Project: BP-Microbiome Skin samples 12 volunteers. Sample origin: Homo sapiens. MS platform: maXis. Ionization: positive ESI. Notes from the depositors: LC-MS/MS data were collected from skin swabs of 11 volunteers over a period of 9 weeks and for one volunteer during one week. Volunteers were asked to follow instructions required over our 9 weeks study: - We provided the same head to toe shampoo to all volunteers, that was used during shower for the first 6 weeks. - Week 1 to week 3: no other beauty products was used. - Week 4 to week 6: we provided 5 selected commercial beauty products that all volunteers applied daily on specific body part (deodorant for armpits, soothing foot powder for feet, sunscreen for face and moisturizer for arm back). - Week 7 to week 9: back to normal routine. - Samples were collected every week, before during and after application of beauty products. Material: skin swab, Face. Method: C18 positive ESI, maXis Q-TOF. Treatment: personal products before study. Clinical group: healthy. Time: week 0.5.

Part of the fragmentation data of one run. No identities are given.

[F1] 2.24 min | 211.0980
strong (>30%): 93.0665 125.9839 149.0591 154.0742 169.0182 175.1122 195.1201
medium (5-30%): 105.0350 185.0701 193.1148 195.0757

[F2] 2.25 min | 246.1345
strong (>30%): 99.0493 102.0574 132.0315 132.0578 153.0978 154.1285 212.1416 218.1612
medium (5-30%): 86.0947 169.0829 175.1148 194.0082 211.0931 231.1360

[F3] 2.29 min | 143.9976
strong (>30%): 84.0557 84.9603 116.0787 125.0908 126.9475 127.0035

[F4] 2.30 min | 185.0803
strong (>30%): 109.0663 125.0574 143.9943 153.0578 154.0622 170.0614 185.0843
medium (5-30%): 138.0316 150.0929 161.1391 163.9651 166.9929 169.0854

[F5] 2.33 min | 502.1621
strong (>30%): 171.1494 267.1310 287.1970 303.1247 309.1280 317.0931 319.1164 369.1221 440.9003 443.0485 471.1000 475.6848 484.3696 502.1567

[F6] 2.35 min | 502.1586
strong (>30%): 187.0007 207.0660 229.0613 283.1472 295.1960 309.1036 431.0424 471.1044 472.1103 502.1628
medium (5-30%): 241.1462 265.1074 317.0806 342.0835

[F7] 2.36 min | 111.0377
strong (>30%): 74.9742 88.0219 96.8790 111.0413

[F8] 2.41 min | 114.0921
strong (>30%): 114.0904
medium (5-30%): 113.0191 114.0656 114.1866 114.2737

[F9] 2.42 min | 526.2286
strong (>30%): 166.0822 167.0726 178.0629 181.0651 194.0690 211.0756 213.0878 225.0941 249.0912 267.1191 275.1072 329.0868 348.1590 383.1282

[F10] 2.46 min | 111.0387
strong (>30%): 79.0174 90.5237 98.5110 99.0077 99.5267

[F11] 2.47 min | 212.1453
strong (>30%): 99.0413 105.0472 133.0878 135.0836 149.0571 153.0928 158.9912 169.1268 194.0967 195.1006 195.1224 201.0937
medium (5-30%): 194.1549 194.9507

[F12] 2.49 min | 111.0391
strong (>30%): 88.0237 111.0412
medium (5-30%): 90.0175 104.0633

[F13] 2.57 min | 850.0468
strong (>30%): 807.9973 848.2394 850.0437
medium (5-30%): 213.1197 268.9145 310.8816 340.8198 391.9400 500.9598 564.1776 655.9617 755.2663 785.6467 808.9241

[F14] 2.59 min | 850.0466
strong (>30%): 808.0046 808.9991 850.0518
medium (5-30%): 267.0790 319.9372 403.2021 445.2103 465.1730 506.8727 608.2587 655.9565 675.9680 676.9666 681.5467

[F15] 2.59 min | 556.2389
strong (>30%): 116.0337 129.1069 225.1070 270.0730 283.1494 287.0050 293.0957 295.1105 345.0312 389.9483 391.1466 446.7510 467.1903 548.4842

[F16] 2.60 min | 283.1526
strong (>30%): 95.0465 101.0616 125.0952 184.1031 197.0492 206.0688 219.1414 220.1270 227.0738 249.1452 251.0850 265.1418 281.1415 283.1506

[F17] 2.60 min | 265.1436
strong (>30%): 86.1131 111.0873 115.1146 131.0499 154.0174 186.1290 187.1502 196.0876 209.1134 213.1197 231.1269 233.1016 246.1014 247.1271

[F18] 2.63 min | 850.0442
strong (>30%): 177.0589 199.9930 236.9630 245.9393 254.9663 255.0919 302.9759 339.9333 397.0345 422.9785 527.1582 539.1799 807.9965 809.0120

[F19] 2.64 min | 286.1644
strong (>30%): 88.0610 97.0630 113.0572 142.0827 167.1060 172.0585 173.0610 191.1088 227.1397 240.1562 253.1525 267.1829 269.0840 277.1327

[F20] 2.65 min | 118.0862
strong (>30%): 118.0865
medium (5-30%): 114.7503

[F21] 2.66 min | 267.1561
strong (>30%): 185.1350 233.2200 251.0850 267.1597
medium (5-30%): 99.0453 129.0910 131.0363 185.0755 226.1372 230.0402 249.1138 252.1193 256.0931 265.0135

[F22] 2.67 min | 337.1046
strong (>30%): 115.0401 135.1183 145.0171 167.0777 202.8652 219.1107 259.1563 273.1198 277.2122 279.0754 298.0274 307.1599 319.0809 319.2798

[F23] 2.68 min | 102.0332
strong (>30%): 82.5353 88.0182 90.5257 97.0291

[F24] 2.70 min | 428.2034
strong (>30%): 184.0762 428.2066
medium (5-30%): 101.0577 104.1103 169.1398 211.1364 226.1026 265.1236 307.1913 347.0985 350.2426 358.2119 364.0485 410.2041

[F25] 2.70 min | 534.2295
strong (>30%): 137.0625 149.0523 161.0634 167.0752 177.1066 192.9574 226.1043 271.0962 273.1100 315.1514 316.1651 324.0216 390.9540 404.2606

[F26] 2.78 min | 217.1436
strong (>30%): 107.0839 157.0595 217.1422
medium (5-30%): 101.0937 107.9646 113.0974 125.0952 153.9706 157.1517 174.0615 181.1187 199.0972 201.0994 202.1156

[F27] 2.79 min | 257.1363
strong (>30%): 97.0258 193.1258 211.0988 221.1546 239.1468 240.1501 241.1369 251.1134 257.1365
medium (5-30%): 117.0552 119.0857 221.1221 240.1254 245.1574

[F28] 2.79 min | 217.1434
strong (>30%): 95.0814 97.1041 101.0596 135.0397 157.0670 164.0797 180.1460 181.1213 182.1232 183.0969 189.1626 199.1122 217.1456
medium (5-30%): 192.9601

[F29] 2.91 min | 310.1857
strong (>30%): 121.0331 123.1153 135.0466 135.0813 155.1114 169.1992 189.1134 209.1221 211.0757 257.1153 265.8621 276.1540 277.0831 277.1607

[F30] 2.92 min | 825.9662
strong (>30%): 169.0906 252.9343 259.0187 261.9126 274.9396 292.1129 307.1076 431.9549 449.9079 486.2747 695.9774 697.2208 713.9600 825.9681

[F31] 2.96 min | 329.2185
strong (>30%): 109.0268 123.0756 131.0863 143.1059 149.0607 151.0382 155.1051 169.0466 193.0982 211.0786 237.0885 285.1892 301.0033 314.2309

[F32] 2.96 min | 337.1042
strong (>30%): 143.1145 337.1005
medium (5-30%): 115.0358 115.0699 139.0517 151.1004 209.1451 226.1192 247.1691 280.8882 291.1827 301.0895 310.0864 321.1651

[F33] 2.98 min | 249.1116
strong (>30%): 118.1482 121.1008 160.0809 166.8747 167.0725 187.0768 190.0549 204.0787 208.0940 216.0754 224.9279 231.0943 233.0408 249.1089

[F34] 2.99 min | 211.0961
strong (>30%): 154.1086 175.0936 194.9506 195.1244
medium (5-30%): 131.0749 133.0854 149.0571 150.0660 155.9676 173.0190 176.0999 183.1521 192.0994 198.0633

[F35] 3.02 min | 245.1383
strong (>30%): 97.1042 245.1412
medium (5-30%): 135.1137 163.1059 189.1124 191.1172 198.1839 209.1135 209.1543 210.1180 210.9689 227.1272 229.1005 229.1396

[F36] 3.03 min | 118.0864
strong (>30%): 118.0849
medium (5-30%): 107.5168

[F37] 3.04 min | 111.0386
strong (>30%): 77.9976 79.0228 87.0028 94.0819 97.0298

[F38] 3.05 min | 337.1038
strong (>30%): 123.0404 132.9892 144.0842 152.1090 155.1074 175.1017 179.0884 205.1054 246.0641 268.0188 319.1662 321.2758 330.6756 335.1989

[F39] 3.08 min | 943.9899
strong (>30%): 454.9527 943.9915
medium (5-30%): 217.0967 309.1492 325.2122 341.1394 487.0424 504.9905 547.2209 563.0735 565.3495 687.2001 827.3474 868.0805

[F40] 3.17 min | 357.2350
strong (>30%): 131.0909 133.0832 163.0725 164.1051 178.1133 189.0915 212.9746 269.0220 283.1885 323.1525 324.7268 327.8617 340.2144 340.7075

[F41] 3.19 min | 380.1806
strong (>30%): 133.0877 248.1409
medium (5-30%): 107.0925 124.1209 157.0993 212.1283 221.1368 236.1099 249.1414 327.2068 342.7970 361.1789 362.2224 374.2269

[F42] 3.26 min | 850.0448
strong (>30%): 807.9944
medium (5-30%): 175.9866 254.0896 257.9384 302.1252 319.9301 493.1461 501.1956 523.9499 533.1682 552.2991 583.9722 613.7081 632.1749

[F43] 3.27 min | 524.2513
strong (>30%): 98.0487 129.0639 133.0786 137.0616 164.9211 281.1215 317.1591 335.1514 345.1272 374.0386 431.1661 510.1541 522.2721 522.3176

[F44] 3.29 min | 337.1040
strong (>30%): 189.1380 337.1081
medium (5-30%): 85.0611 107.0473 107.0699 108.9999 135.0050 202.1071 203.0691 211.1046 278.1032 284.1997 301.1620 304.1154

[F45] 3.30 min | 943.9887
strong (>30%): 943.9908
medium (5-30%): 187.0795 247.1286 311.1481 413.2190 507.1010 510.9897 547.0838 577.0798 581.0311 627.2264 631.2313 651.6055 879.6274

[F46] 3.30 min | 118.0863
strong (>30%): 118.0882
medium (5-30%): 99.0354
weak (<5%): 99.9535

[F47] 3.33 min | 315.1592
strong (>30%): 107.0484 133.0630
medium (5-30%): 108.0525 120.0792 149.0630 159.1191 165.0947 177.0880 191.1183 193.0816 197.0520 203.0776 275.0847 313.1606

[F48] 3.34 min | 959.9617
strong (>30%): 156.9823 359.0664 360.2351 499.2018 500.1992 514.8029 519.5997 547.1813 592.0756 699.8846 699.9688 800.6789 957.9741 959.9634

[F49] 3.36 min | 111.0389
strong (>30%): 96.0043 98.5111 99.5306 108.5354
weak (<5%): 89.1313

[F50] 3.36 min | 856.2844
strong (>30%): 120.0901 151.0393 181.0544 261.1827 329.1516 331.1238 487.0288 487.0815 511.8976 597.2432 707.1768 764.1041 769.4767 808.1495

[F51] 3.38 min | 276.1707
strong (>30%): 138.0666 151.1127 162.0362 162.1046 177.1277 195.1340 210.1180 213.1168 232.1824 233.1957 234.1043 255.1206 259.1531 266.0793

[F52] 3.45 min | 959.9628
strong (>30%): 132.9893 195.1035 200.0437 276.9707 409.2242 475.2516 499.1864 511.0034 567.7296 594.0851 823.3553 838.1208 944.3956 959.9748

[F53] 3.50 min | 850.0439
strong (>30%): 808.0014
medium (5-30%): 163.0502 255.0955 351.0545 359.8509 371.0041 439.9997 451.9543 464.8006 543.9588 573.1855 636.9733 655.9981 808.9976

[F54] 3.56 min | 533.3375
strong (>30%): 131.0682 133.0855 195.1229 199.1197 211.1694 230.1518 335.1989 340.2293 352.0494 516.3108 524.8317 525.3344 525.4118 533.3369

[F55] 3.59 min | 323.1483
strong (>30%): 323.1447
medium (5-30%): 95.0872 126.1090 137.0082 166.1259 225.1459 229.1246 260.2008 263.1271 271.8926 305.1114 307.1949 307.2367 321.1689

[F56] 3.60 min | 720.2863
strong (>30%): 177.0855 181.0495 331.1565
medium (5-30%): 151.0761 164.0748 181.0804 202.0790 313.0870 313.1538 344.1245 345.1632 423.2447 484.7769 674.2547

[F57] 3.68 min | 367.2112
strong (>30%): 119.0880 125.0597 173.0742 179.0353 265.8201 271.1524 313.1784 365.1406 367.2159
medium (5-30%): 190.1319 219.0696 306.1958 346.1291 365.1866

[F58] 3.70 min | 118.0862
strong (>30%): 115.5439 118.0866

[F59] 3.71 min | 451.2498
strong (>30%): 107.0495 121.0644 125.0975 171.0793 173.0952 201.1109 204.1245 249.0953 307.1711 335.2354 337.1600 433.2547 449.2036 449.2365

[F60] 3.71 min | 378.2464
strong (>30%): 108.0886 143.0680 149.1010 151.0957 161.1040 187.1123 197.1164 203.0296 237.1071 291.0541 317.1169 325.2003 343.1104 345.0796
